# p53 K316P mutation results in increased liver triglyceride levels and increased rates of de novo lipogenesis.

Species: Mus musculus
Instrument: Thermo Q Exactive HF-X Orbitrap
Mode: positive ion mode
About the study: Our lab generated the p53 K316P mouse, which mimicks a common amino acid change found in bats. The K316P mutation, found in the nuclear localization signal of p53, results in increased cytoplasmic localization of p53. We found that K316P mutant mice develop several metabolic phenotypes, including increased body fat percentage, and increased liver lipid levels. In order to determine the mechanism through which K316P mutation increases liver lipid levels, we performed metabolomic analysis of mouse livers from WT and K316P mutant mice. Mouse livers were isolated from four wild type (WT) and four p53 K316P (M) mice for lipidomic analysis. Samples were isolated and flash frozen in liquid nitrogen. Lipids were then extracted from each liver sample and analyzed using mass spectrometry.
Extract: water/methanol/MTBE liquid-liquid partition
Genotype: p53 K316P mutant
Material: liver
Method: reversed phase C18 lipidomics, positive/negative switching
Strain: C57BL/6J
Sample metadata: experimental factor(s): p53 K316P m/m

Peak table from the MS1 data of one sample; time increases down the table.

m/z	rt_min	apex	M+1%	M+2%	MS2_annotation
591.5719	15.53	3.9e7	44	-
565.5564	15.57	4.7e7	38	8
242.2844	15.57	3.9e7	19	-	C16H36N+
687.6293	15.62	3.6e7	49	-	C45H84O5 [M+H-H2O]+
960.8965	15.69	2.3e8	67	24	TG 58:2, C61H114O6 [M+NH4]+
986.9120	15.69	1.2e8	69	26	TG 60:3, C63H116O6 [M+NH4]+
661.6135	15.69	1.1e8	48	22
934.8805	15.71	3.0e8	67	22
635.5978	15.71	6.0e7	47	11
939.8360	15.71	3.1e7	62	19	C59H112NaO6+
908.8647	15.73	5.5e7	65	21	TG 54:0, C57H110O6 [M+NH4]+
988.9279	16.01	6.9e7	71	25	TG 60:2, C63H118O6 [M+NH4]+
689.6447	16.04	3.6e7	47	16
962.9119	16.06	9.2e7	67	24	TG 58:1, C61H116O6 [M+NH4]+
1195.1268	16.11	5.4e7	96	44
1263.1889	16.53	2.1e8	100	51
1331.2515	16.98	1.7e8	105	55
1066.9536	17.01	3.6e7	75	32
874.7862	17.94	5.3e7	56	-
872.7714	17.94	3.9e7	61	-
